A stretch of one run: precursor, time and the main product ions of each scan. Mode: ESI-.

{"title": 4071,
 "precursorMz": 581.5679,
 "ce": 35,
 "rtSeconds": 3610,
 "peakList": [[169.0133,12.1],[221.7546,13.1],[265.0206,7.1],[269.1484,16.7],[281.0626,10.0],[293.0180,9.5],[331.0333,35.2],[375.3966,15.9],[380.9798,14.0],[433.3056,6.0],[491.9490,11.5],[513.4794,8.2],[514.1588,14.3],[535.2311,25.5],[536.6081,8.9],[537.3831,30.0],[538.0080,12.1],[543.2471,15.3],[545.1225,19.7],[563.5114,100.0],[564.4441,8.9],[572.3593,11.5]]}

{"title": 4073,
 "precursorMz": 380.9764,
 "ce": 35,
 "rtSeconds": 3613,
 "peakList": [[168.9021,39.9],[179.1012,12.0],[185.0755,7.6],[222.8806,15.6],[251.8906,12.3],[293.3045,9.0],[297.2391,14.5],[307.0157,27.1],[313.2554,10.3],[319.0456,11.9],[323.2484,20.1],[335.2221,47.0],[336.3898,21.9],[340.8058,8.2],[344.2396,34.5],[345.2758,7.6],[350.0310,9.2],[350.9922,12.5],[352.8351,13.0],[361.4021,73.2],[362.2165,100.0],[363.2469,25.3]]}

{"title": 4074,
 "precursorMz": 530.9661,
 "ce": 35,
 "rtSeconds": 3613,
 "peakList": [[260.0580,29.9],[281.2253,52.1],[286.2615,18.5],[331.1665,96.4],[373.4395,50.2],[385.1535,13.1],[395.3735,14.6],[397.8671,16.1],[437.4462,23.1],[441.6848,56.7],[445.9331,17.5],[454.9138,14.6],[461.7003,19.2],[463.3494,25.2],[467.2749,32.2],[471.4930,17.7],[473.4409,13.8],[485.2875,14.8],[486.9514,21.3],[495.2416,33.6],[512.5529,46.0],[513.3759,100.0]]}

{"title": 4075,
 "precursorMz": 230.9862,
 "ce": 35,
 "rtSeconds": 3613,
 "peakList": [[74.8866,7.7],[84.9231,4.4],[124.9382,15.5],[150.9058,9.8],[169.0417,20.5],[171.0031,21.6],[172.9878,10.7],[181.1892,4.4],[185.1826,33.8],[186.9505,24.1],[188.0442,12.4],[188.9687,6.1],[202.9406,8.1],[211.0457,5.8],[212.0219,35.1],[213.1155,100.0],[215.2125,14.3]]}

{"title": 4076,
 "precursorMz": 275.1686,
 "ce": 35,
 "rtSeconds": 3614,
 "peakList": [[231.0629,3.9],[257.2471,100.0],[259.2222,3.8]]}

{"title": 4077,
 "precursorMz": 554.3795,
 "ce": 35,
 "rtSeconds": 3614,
 "peakList": [[353.3203,3.6],[367.3233,100.0],[458.1474,5.0],[491.4796,5.2],[508.0532,4.4],[535.7100,4.9],[536.3159,3.6]]}

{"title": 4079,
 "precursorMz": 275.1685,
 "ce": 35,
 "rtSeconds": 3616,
 "peakList": [[230.9855,3.9],[257.1656,100.0]]}

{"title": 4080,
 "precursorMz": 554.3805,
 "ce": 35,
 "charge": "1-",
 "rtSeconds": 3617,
 "peakList": [[353.4357,3.6],[367.3439,100.0],[508.2107,7.2],[510.7202,5.9],[531.2160,3.6],[536.5681,5.9]]}

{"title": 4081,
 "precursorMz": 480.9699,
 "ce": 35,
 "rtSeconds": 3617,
 "peakList": [[147.9716,20.2],[169.0836,53.5],[219.1576,65.1],[231.1254,14.6],[241.8018,22.5],[245.1604,41.9],[281.1527,63.9],[282.1112,11.2],[296.9738,24.7],[310.9812,31.4],[328.8066,11.2],[331.1948,69.4],[351.0771,24.7],[360.9017,27.0],[384.6993,37.2],[435.2673,57.1],[436.7265,100.0],[437.5365,32.7],[442.2571,50.8],[448.7551,32.3],[461.0727,52.0],[463.3916,74.2]]}

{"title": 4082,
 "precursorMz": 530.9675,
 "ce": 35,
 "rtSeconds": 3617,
 "peakList": [[269.2249,25.1],[281.0103,99.2],[282.2158,17.7],[330.9823,95.4],[342.7317,19.2],[381.1339,66.9],[417.3488,18.8],[434.3789,28.4],[441.6933,32.4],[442.9730,23.2],[446.2376,59.9],[462.0947,28.9],[471.3657,16.1],[484.5589,65.9],[485.4282,36.5],[487.1072,100.0],[494.8213,44.9],[501.2418,27.4],[511.3471,29.9],[512.7454,60.7],[513.5460,17.0],[514.3203,14.1]]}

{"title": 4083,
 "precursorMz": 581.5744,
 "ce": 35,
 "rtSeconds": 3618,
 "peakList": [[218.8727,12.3],[222.8815,34.8],[281.0275,57.6],[300.6922,33.7],[344.1898,11.3],[380.9537,32.7],[433.4108,14.4],[445.4790,28.7],[455.2181,19.5],[489.5452,11.3],[507.1715,13.4],[513.8752,11.1],[535.0917,31.7],[537.0776,19.5],[538.6441,72.2],[543.3060,26.6],[545.2563,43.1],[546.6923,26.8],[552.7607,12.3],[563.2025,100.0],[564.6937,27.8],[570.9219,24.9]]}

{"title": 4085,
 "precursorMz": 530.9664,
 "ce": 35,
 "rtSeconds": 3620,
 "peakList": [[281.0488,29.0],[331.1345,60.9],[342.2134,15.3],[349.2998,19.6],[359.2656,17.7],[381.2098,24.0],[384.3998,17.2],[433.9815,16.6],[440.7419,11.8],[444.9257,21.4],[471.0634,20.8],[479.5818,40.2],[483.5287,17.1],[485.1359,48.3],[486.3215,100.0],[487.5842,93.9],[489.1379,16.4],[490.9267,15.4],[495.0034,21.8],[511.4167,23.1],[512.1438,36.0],[512.9628,15.3]]}

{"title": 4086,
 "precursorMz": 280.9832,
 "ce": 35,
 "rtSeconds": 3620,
 "peakList": [[117.9056,3.1],[194.2123,3.2],[234.7917,22.6],[237.0895,50.0],[252.1986,4.2],[253.1338,4.5],[263.1823,68.4],[265.0783,100.0],[277.1931,3.4]]}

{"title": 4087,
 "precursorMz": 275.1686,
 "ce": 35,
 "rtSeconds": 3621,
 "peakList": [[257.1505,100.0]]}

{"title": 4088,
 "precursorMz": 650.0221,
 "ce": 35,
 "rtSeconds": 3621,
 "peakList": [[316.1881,16.8],[353.2250,44.8],[471.7728,11.7],[505.4676,41.5],[536.5047,20.1],[552.2206,38.5],[562.4932,23.7],[575.4488,20.1],[582.1750,78.8],[586.7216,58.3],[588.6337,28.4],[590.3358,41.8],[598.4742,24.9],[603.8980,100.0],[604.6329,29.6],[606.0787,30.2],[613.7119,29.5],[614.4887,63.5],[631.8620,53.3],[632.8171,84.7]]}

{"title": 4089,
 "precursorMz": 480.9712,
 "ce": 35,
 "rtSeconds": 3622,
 "peakList": [[168.9385,12.2],[212.9306,22.2],[269.0655,18.3],[281.1658,53.1],[331.0302,39.8],[333.2642,11.1],[351.2772,22.7],[373.3701,8.6],[383.4590,31.8],[396.9884,18.8],[399.1852,8.6],[405.2705,34.1],[414.9701,32.5],[435.0433,44.2],[436.3535,22.3],[437.4703,15.2],[441.2733,35.1],[443.2510,25.2],[451.8179,16.3],[461.3445,18.0],[462.4665,63.1],[463.4036,100.0]]}

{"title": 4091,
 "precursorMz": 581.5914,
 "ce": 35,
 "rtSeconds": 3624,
 "peakList": [[210.8210,13.3],[221.8375,10.3],[281.1702,20.6],[282.1655,21.8],[307.3503,15.5],[342.3980,24.3],[380.9962,55.4],[448.0342,14.4],[449.8799,12.6],[451.3550,8.5],[491.3892,8.5],[493.8872,18.9],[508.3648,17.1],[513.9713,26.9],[523.3472,9.8],[535.8858,27.7],[537.2435,100.0],[544.8515,18.3],[545.9949,26.8],[558.1490,49.4],[562.9365,36.6],[572.5328,9.0]]}

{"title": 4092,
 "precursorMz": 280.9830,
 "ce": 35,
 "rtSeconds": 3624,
 "peakList": [[99.0785,5.5],[125.1673,4.8],[211.1161,4.2],[213.0963,11.7],[221.0161,4.8],[235.0140,16.3],[237.0416,89.4],[239.2700,4.6],[252.2997,6.7],[261.1243,5.2],[263.1194,69.9],[265.1475,100.0]]}

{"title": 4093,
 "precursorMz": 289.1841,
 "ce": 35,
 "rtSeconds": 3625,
 "peakList": [[245.1076,3.4],[271.1955,100.0],[273.2289,3.0]]}

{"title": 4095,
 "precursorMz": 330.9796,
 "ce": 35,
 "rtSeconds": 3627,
 "peakList": [[234.9728,14.4],[271.2170,6.6],[285.1152,3.8],[285.9257,4.4],[287.1165,7.9],[295.3279,10.1],[297.3002,4.1],[311.2364,5.4],[312.0178,5.8],[313.1798,100.0]]}

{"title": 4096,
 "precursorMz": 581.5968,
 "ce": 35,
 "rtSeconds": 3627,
 "peakList": [[169.1076,16.7],[285.2144,21.0],[330.8608,39.6],[331.9374,47.4],[335.1649,24.0],[360.0015,25.7],[398.2478,17.6],[449.3286,19.5],[460.0663,68.0],[472.3184,27.2],[493.0565,21.1],[507.2545,18.5],[517.9328,16.4],[535.0867,100.0],[538.7347,15.4],[540.9290,21.8],[545.3259,31.6],[561.1365,40.6],[561.8690,17.5],[562.8647,14.8],[563.6069,31.4],[572.4763,36.6]]}

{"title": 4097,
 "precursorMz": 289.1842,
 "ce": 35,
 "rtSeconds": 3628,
 "peakList": [[271.2930,100.0],[272.9089,3.5]]}

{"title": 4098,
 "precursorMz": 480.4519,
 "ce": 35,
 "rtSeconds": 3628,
 "peakList": [[168.9820,39.4],[182.9203,18.6],[230.8113,9.9],[239.1574,20.6],[260.0126,30.7],[280.6932,17.3],[345.3339,15.3],[381.1934,8.4],[384.0561,75.0],[395.0339,11.1],[401.1961,13.1],[411.9358,10.4],[418.1692,15.3],[421.4940,17.8],[432.4016,7.5],[433.9369,100.0],[435.0840,8.6],[436.1382,36.1],[443.1647,8.6],[444.1530,31.8],[460.3917,26.5],[465.9707,8.6]]}

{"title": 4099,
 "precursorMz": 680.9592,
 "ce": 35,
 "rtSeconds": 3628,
 "peakList": [[253.1366,25.4],[275.0455,26.8],[311.0468,31.8],[331.1796,35.4],[339.2879,38.5],[350.1914,100.0],[394.9324,27.2],[398.9529,45.8],[436.2596,21.7],[481.1316,45.2],[524.1829,22.1],[582.6241,50.9],[602.9550,20.3],[613.1876,22.0],[617.1176,79.4],[634.4211,91.5],[637.6197,35.6],[641.2200,23.7],[646.0811,59.3],[662.2430,22.1],[662.9670,81.4],[663.7830,45.6]]}

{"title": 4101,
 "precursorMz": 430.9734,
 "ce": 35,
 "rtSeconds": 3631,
 "peakList": [[169.0031,38.6],[198.1919,17.0],[256.0953,11.6],[269.0454,20.0],[281.2357,63.5],[317.1480,13.1],[330.2747,10.1],[336.3351,10.1],[340.8012,21.3],[345.2807,17.5],[346.9228,18.6],[361.3952,14.1],[363.0063,32.3],[383.9389,15.0],[385.1350,100.0],[386.1499,17.5],[386.8330,20.3],[394.3030,24.5],[407.9123,34.6],[410.9307,21.4],[413.1424,92.1],[421.0106,12.0]]}

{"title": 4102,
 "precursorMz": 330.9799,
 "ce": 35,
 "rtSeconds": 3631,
 "peakList": [[143.1120,3.9],[161.1273,4.0],[188.8875,3.9],[234.8525,18.4],[251.2275,6.0],[259.1624,4.7],[269.0802,6.2],[285.0966,15.5],[287.2403,7.0],[295.1396,11.6],[311.0051,4.3],[312.7108,38.5],[313.3665,100.0],[315.2444,5.1],[316.9929,3.9]]}

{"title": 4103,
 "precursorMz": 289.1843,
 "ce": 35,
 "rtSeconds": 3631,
 "peakList": [[271.2212,100.0]]}

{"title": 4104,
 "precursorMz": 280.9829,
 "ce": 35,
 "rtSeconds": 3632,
 "peakList": [[96.9763,4.5],[114.9788,3.3],[216.9500,5.6],[225.0156,4.4],[237.0543,84.4],[263.1714,70.8],[265.0710,100.0]]}

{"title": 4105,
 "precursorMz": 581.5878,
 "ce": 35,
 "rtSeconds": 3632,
 "peakList": [[281.0691,20.3],[329.0336,31.1],[331.3353,23.3],[370.1619,29.7],[381.0724,42.3],[467.3146,28.5],[485.5618,28.4],[487.5955,35.7],[502.2104,24.6],[509.2391,17.2],[513.1292,24.6],[516.9432,30.4],[518.2917,19.4],[523.7913,40.3],[535.0691,28.5],[536.5851,54.2],[541.2904,17.1],[543.2296,24.0],[545.1131,24.4],[546.3613,27.4],[560.8903,28.9],[563.7888,100.0]]}

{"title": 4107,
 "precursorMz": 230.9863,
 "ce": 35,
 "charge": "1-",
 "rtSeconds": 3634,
 "peakList": [[106.9911,4.8],[169.1224,12.7],[173.0915,6.7],[181.0766,11.7],[183.2187,5.0],[185.0497,27.4],[187.0177,40.8],[197.1311,6.3],[201.0495,8.5],[213.1243,100.0],[214.0375,8.3]]}

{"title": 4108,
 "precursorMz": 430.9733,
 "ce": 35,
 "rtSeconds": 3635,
 "peakList": [[168.9638,36.5],[230.9981,13.2],[233.0492,8.0],[273.3279,9.9],[281.0783,25.5],[327.3656,17.0],[329.2886,7.5],[335.3173,12.1],[341.0665,6.2],[347.3099,8.3],[348.0450,8.6],[358.2978,10.5],[374.1992,8.3],[382.3977,20.3],[385.1003,42.9],[386.1531,16.0],[387.2482,33.1],[395.1534,12.9],[403.2202,13.0],[411.3251,8.7],[412.2370,27.0],[413.1917,100.0]]}

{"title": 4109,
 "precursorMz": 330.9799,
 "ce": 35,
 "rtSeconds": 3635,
 "peakList": [[200.1489,4.6],[227.1643,3.1],[235.0104,4.4],[241.2399,3.0],[259.1405,4.5],[269.3387,11.2],[271.3284,4.2],[285.3220,6.3],[286.3353,5.1],[287.2217,10.3],[295.3238,10.9],[296.7759,5.3],[312.2508,10.7],[313.3217,100.0],[330.9795,3.9]]}

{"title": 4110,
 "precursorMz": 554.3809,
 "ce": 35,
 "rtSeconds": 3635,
 "peakList": [[214.1755,3.7],[322.0056,5.9],[339.2801,73.0],[360.1060,5.4],[367.3774,100.0],[436.3304,3.3],[453.2105,4.8],[458.2782,3.6],[508.1415,7.2],[536.1258,6.1]]}

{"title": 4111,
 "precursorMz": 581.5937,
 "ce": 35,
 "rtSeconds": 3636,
 "peakList": [[244.8853,11.7],[269.0475,22.9],[331.2138,100.0],[369.0432,15.7],[372.2134,16.4],[381.1270,11.2],[405.0094,18.0],[411.1435,13.4],[430.0480,15.7],[461.5273,10.9],[490.2559,8.2],[497.0796,39.1],[501.5690,8.9],[521.1302,13.4],[535.3740,35.3],[536.4675,58.8],[537.4418,26.3],[546.1432,15.0],[553.7355,8.3],[562.5522,42.0],[563.3272,62.7],[570.5779,13.5]]}

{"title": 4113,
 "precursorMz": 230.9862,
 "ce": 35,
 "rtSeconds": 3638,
 "peakList": [[156.1602,5.8],[159.1075,10.9],[167.1437,17.2],[171.1408,6.3],[183.1812,5.8],[184.0894,7.4],[184.8986,16.5],[186.9186,44.1],[195.0336,15.1],[204.1988,5.1],[211.0851,6.3],[212.2207,23.3],[213.1291,100.0],[215.2254,14.8]]}

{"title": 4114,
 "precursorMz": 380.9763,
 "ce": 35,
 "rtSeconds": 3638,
 "peakList": [[165.0429,29.7],[169.1281,13.4],[231.0567,37.4],[279.0452,19.0],[296.3685,26.0],[301.1819,11.9],[306.3703,28.7],[309.3773,19.0],[323.0970,12.5],[335.1540,60.1],[336.2773,16.1],[337.2891,36.7],[338.3298,17.5],[340.0415,9.2],[341.2105,13.9],[344.1061,32.7],[353.3182,11.0],[354.0277,12.3],[361.1923,25.3],[362.3472,100.0],[363.2133,20.7],[363.9494,64.1]]}

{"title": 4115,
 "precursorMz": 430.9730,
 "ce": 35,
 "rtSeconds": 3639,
 "peakList": [[151.1179,5.3],[155.1667,6.0],[169.0987,100.0],[231.1084,11.1],[281.0723,43.7],[283.0614,11.8],[294.0311,8.4],[299.7027,9.7],[312.2884,5.3],[343.2147,13.2],[345.2743,5.6],[361.0977,8.4],[363.0222,9.9],[365.2943,10.8],[369.2284,11.5],[372.7480,8.4],[385.3901,44.4],[386.7278,31.7],[403.3463,23.7],[411.2859,5.2],[412.1730,33.7],[413.2554,22.8]]}

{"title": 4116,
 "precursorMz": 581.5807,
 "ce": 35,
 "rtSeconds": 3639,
 "peakList": [[222.1421,20.9],[223.0602,16.2],[268.9103,38.2],[381.1503,71.8],[395.3474,19.4],[431.0872,20.6],[465.3182,10.4],[491.2433,16.2],[501.9420,18.1],[505.0641,15.4],[509.2734,14.1],[510.2299,8.0],[516.7374,40.9],[521.5557,8.6],[523.2219,23.7],[535.0909,72.3],[537.8866,31.8],[545.0351,16.1],[554.3611,8.9],[558.3510,54.0],[560.6960,16.7],[563.1268,100.0]]}

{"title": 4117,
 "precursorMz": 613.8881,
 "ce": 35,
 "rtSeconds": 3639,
 "peakList": [[322.3146,19.7],[341.2235,48.5],[399.4547,23.6],[413.2451,18.6],[414.1505,26.9],[445.2705,15.9],[473.0414,36.1],[491.4688,25.7],[508.3222,43.4],[512.1756,16.8],[525.9160,45.8],[533.9307,20.3],[550.7759,23.9],[563.4615,21.8],[564.3994,22.1],[567.0815,93.7],[570.0175,18.6],[577.2606,24.8],[579.4861,20.4],[593.5836,38.2],[595.3802,100.0],[599.1400,18.6]]}

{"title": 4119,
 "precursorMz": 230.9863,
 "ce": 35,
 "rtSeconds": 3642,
 "peakList": [[151.1673,9.6],[168.9571,25.1],[185.1907,25.1],[186.0761,12.9],[187.1914,41.8],[204.1109,18.3],[209.8733,15.3],[210.9628,27.4],[213.0422,100.0],[214.9026,12.1],[216.2417,21.2]]}

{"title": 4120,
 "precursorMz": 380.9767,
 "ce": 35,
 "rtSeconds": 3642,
 "peakList": [[119.0966,6.2],[168.8074,9.8],[173.0690,7.7],[230.9757,13.7],[244.0749,7.0],[266.1707,8.4],[297.3432,11.7],[299.2315,10.2],[319.1429,37.1],[323.3380,14.8],[333.9932,15.2],[335.1514,30.3],[337.2176,100.0],[337.9608,18.7],[339.3163,7.3],[340.9475,12.0],[343.1796,17.9],[344.4268,13.5],[345.1242,6.8],[361.1991,16.4],[362.3732,87.3],[363.3258,83.0]]}

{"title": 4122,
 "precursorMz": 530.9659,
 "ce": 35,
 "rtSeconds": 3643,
 "peakList": [[219.1050,37.9],[228.1419,20.2],[269.2370,14.7],[280.9569,100.0],[331.0748,81.7],[339.3385,20.9],[381.0699,55.9],[405.4101,15.7],[418.1763,22.9],[434.3412,93.3],[444.8350,26.6],[463.0250,36.4],[473.3384,27.9],[484.4738,72.9],[485.4605,25.8],[487.4135,81.0],[494.2708,24.2],[495.4766,36.1],[511.2540,31.8],[512.2524,59.2],[512.9660,16.0],[521.2158,23.1]]}

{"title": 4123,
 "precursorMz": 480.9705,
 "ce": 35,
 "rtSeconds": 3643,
 "peakList": [[169.1379,31.1],[207.2146,27.2],[219.1805,17.3],[228.8430,12.9],[239.2220,18.0],[244.8189,14.4],[279.2184,17.1],[281.0628,41.2],[291.0780,17.9],[325.9325,13.0],[330.9149,15.6],[403.1100,15.7],[407.0674,35.9],[416.9922,40.0],[434.8357,100.0],[437.4475,77.9],[441.2592,28.1],[444.1442,68.1],[445.9910,20.2],[462.4820,37.0],[463.2120,70.1],[478.8253,14.4]]}

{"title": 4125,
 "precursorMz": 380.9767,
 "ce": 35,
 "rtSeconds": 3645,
 "peakList": [[124.9931,7.8],[168.9478,6.6],[170.0071,6.6],[172.9574,10.3],[208.9616,8.6],[219.0374,12.0],[272.7218,9.8],[276.8805,6.5],[285.0492,13.1],[315.2137,14.2],[326.8789,10.0],[335.3170,13.3],[336.3453,13.2],[337.2181,42.3],[338.8045,56.5],[343.1722,7.2],[349.2665,10.6],[353.4030,31.2],[361.1576,31.4],[362.3357,60.2],[363.2554,100.0],[364.0157,7.8]]}

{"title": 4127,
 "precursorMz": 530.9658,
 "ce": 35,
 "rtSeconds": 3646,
 "peakList": [[168.9754,22.1],[229.0946,27.5],[246.2390,10.5],[277.0845,14.7],[281.1098,100.0],[310.9298,11.7],[331.0550,94.3],[366.1478,13.3],[416.3068,15.2],[429.0371,30.2],[443.4232,23.8],[467.2038,16.8],[471.5673,27.6],[484.4225,53.4],[485.1153,41.5],[486.1613,34.8],[486.9940,28.4],[494.0806,29.4],[508.1028,45.7],[511.0309,12.4],[513.1453,94.5],[515.8672,16.7]]}

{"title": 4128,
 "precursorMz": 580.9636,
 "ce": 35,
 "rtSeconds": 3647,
 "peakList": [[274.1785,22.9],[281.0295,96.4],[294.2664,17.0],[313.0273,28.7],[323.1476,31.6],[353.3787,16.1],[365.0442,20.7],[380.9376,41.4],[416.2458,20.8],[484.3458,35.9],[511.9659,34.7],[524.6995,19.3],[532.4040,31.4],[535.0219,49.5],[536.3417,22.1],[537.3115,44.5],[541.1721,29.0],[547.4371,25.5],[554.5466,29.0],[557.7919,21.9],[563.0645,100.0],[565.7389,32.8]]}

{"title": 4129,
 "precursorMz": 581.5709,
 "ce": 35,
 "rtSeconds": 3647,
 "peakList": [[219.0842,9.9],[221.2205,11.7],[233.1766,10.5],[237.2563,8.5],[249.1172,14.8],[280.8788,18.3],[300.8924,12.4],[331.1083,26.7],[429.2483,10.6],[432.2401,29.1],[467.2073,12.7],[484.2213,17.7],[492.2294,18.3],[523.1773,63.2],[535.1585,100.0],[537.4307,59.5],[544.1079,19.6],[546.0002,17.6],[560.8604,27.9],[563.2908,57.7],[564.3612,19.7],[566.6831,20.5]]}

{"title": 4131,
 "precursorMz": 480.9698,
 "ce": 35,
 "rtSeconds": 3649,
 "peakList": [[212.8938,18.6],[217.2547,13.5],[245.0340,14.9],[249.2543,20.6],[252.9482,16.5],[281.0576,100.0],[319.1011,24.9],[324.1195,41.5],[331.1647,19.1],[333.1235,33.0],[337.1553,51.2],[345.0681,23.8],[381.1750,50.6],[401.1628,35.3],[418.4834,15.0],[435.3290,72.1],[437.2169,49.3],[441.8577,49.8],[444.0727,39.5],[445.3976,55.3],[462.1067,48.7],[463.1797,64.8]]}

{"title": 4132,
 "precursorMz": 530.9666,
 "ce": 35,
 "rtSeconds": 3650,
 "peakList": [[169.0218,14.2],[271.2499,16.8],[295.1412,13.0],[313.3456,17.2],[331.0101,100.0],[381.2932,34.8],[401.0444,14.1],[441.0457,19.8],[442.3881,30.3],[449.9941,19.0],[463.1274,37.9],[468.2621,15.1],[470.7875,14.6],[484.2040,12.9],[485.2213,59.0],[486.7208,24.0],[487.3303,27.9],[491.2488,25.5],[494.3643,20.8],[511.0600,13.6],[512.0276,18.8],[513.0921,72.1]]}

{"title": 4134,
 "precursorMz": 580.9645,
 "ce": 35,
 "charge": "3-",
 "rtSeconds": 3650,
 "peakList": [[232.9931,12.7],[286.1790,12.7],[319.0822,11.4],[333.9694,33.6],[380.8848,21.7],[381.9402,12.7],[412.9554,10.9],[434.1325,17.0],[447.8975,12.2],[464.0991,23.0],[476.5112,10.7],[496.2151,21.6],[501.2758,19.7],[525.7394,10.9],[535.0710,100.0],[537.0258,32.7],[545.3155,16.8],[561.0089,30.2],[563.6651,25.8],[564.3454,13.4],[575.9210,16.8],[942.3047,15.8]]}

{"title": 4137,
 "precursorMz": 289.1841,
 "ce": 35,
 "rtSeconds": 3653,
 "peakList": [[271.1765,100.0]]}

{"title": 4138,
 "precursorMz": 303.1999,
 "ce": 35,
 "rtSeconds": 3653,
 "peakList": [[285.2230,100.0]]}

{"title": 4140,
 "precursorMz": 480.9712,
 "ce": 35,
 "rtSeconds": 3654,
 "peakList": [[169.1899,46.7],[171.1644,28.1],[226.7773,73.7],[245.0661,28.1],[257.2417,20.8],[281.0367,49.6],[331.3013,21.4],[373.8478,16.3],[393.4755,39.0],[412.8951,50.2],[419.4925,23.8],[421.2585,20.8],[422.2321,34.2],[435.1285,100.0],[436.7091,68.0],[440.8432,14.8],[441.9721,37.1],[444.8468,73.9],[462.0888,17.9],[463.4018,54.6],[471.7348,17.5],[479.1123,30.5]]}

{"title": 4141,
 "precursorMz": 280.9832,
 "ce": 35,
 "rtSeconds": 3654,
 "peakList": [[99.1032,6.1],[219.2243,3.5],[221.9656,7.8],[235.0883,5.4],[236.9932,60.8],[241.0174,6.3],[245.0848,4.6],[249.0052,3.1],[253.2386,7.7],[261.0449,3.7],[263.1888,49.7],[265.1716,100.0]]}

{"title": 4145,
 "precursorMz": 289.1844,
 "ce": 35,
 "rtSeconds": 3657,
 "peakList": [[245.1452,3.7],[271.2180,100.0],[273.1302,3.2]]}

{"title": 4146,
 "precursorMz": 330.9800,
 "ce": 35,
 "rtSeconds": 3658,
 "peakList": [[235.0959,4.5],[257.2231,4.9],[269.2484,20.6],[285.0448,17.1],[286.1381,7.2],[287.3177,11.0],[293.0949,4.5],[295.2794,11.8],[297.0766,6.7],[313.1900,100.0],[314.2951,5.0],[314.9323,8.0]]}

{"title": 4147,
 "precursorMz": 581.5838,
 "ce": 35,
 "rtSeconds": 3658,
 "peakList": [[163.8489,24.0],[219.0751,25.4],[283.0619,41.1],[319.2662,30.5],[381.2740,53.0],[445.2257,30.5],[483.3910,40.6],[506.1423,48.3],[509.3613,36.9],[513.1093,50.9],[514.0020,56.3],[519.1392,35.6],[534.9022,99.1],[537.0026,69.5],[537.8455,99.5],[539.2292,40.6],[546.0828,56.8],[550.5927,40.7],[558.4598,100.0],[561.1672,38.9],[563.2328,53.4],[564.3967,85.8]]}

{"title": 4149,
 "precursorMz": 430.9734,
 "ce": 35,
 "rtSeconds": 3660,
 "peakList": [[169.1164,32.0],[182.2075,13.3],[189.1472,22.9],[258.1779,19.0],[269.1230,21.6],[281.1033,100.0],[297.0796,22.2],[315.0859,22.2],[329.8019,17.5],[340.2198,19.6],[357.1422,14.4],[369.2356,16.3],[373.1056,18.1],[384.3956,30.4],[385.1170,26.2],[387.0478,33.2],[394.2471,20.0],[395.2514,25.6],[410.4536,32.2],[412.5007,36.7],[413.3899,18.3],[415.1939,23.2]]}

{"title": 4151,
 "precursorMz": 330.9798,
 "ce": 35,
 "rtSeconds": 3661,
 "peakList": [[235.0047,6.9],[286.9900,13.0],[313.2621,100.0]]}

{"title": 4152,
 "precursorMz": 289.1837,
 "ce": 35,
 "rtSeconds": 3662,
 "peakList": [[271.2844,100.0],[273.1945,4.2]]}

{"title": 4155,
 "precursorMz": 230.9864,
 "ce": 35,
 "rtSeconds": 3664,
 "peakList": [[86.9430,19.7],[96.9246,13.9],[113.0612,41.7],[119.0897,9.2],[125.0765,9.4],[137.1366,23.1],[155.1866,45.7],[163.9637,30.8],[168.9796,49.2],[185.1059,100.0],[187.0582,48.7],[190.1794,24.3],[194.9907,9.3],[201.1415,15.0],[211.0771,16.2]]}

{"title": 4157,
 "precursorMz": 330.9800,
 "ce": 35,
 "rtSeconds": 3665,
 "peakList": [[234.9135,5.9],[241.2127,3.9],[285.1243,6.0],[286.2489,4.4],[287.1328,13.9],[296.9854,3.8],[301.3469,3.6],[311.0817,12.2],[313.3510,100.0],[325.1768,3.2]]}

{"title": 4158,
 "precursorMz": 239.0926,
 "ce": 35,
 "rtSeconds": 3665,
 "peakList": [[70.9446,4.4],[127.0742,6.3],[134.9212,4.0],[154.9398,11.2],[171.2117,8.4],[193.2296,8.8],[195.1396,68.1],[196.8854,3.4],[211.0546,39.1],[213.1945,4.8],[219.0290,9.4],[221.1134,27.3],[223.1306,100.0]]}

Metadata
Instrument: LTQ-FT (Thermo Fisher Scientific)
This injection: blank injection
Dataset: LC-MS analysis of parsley
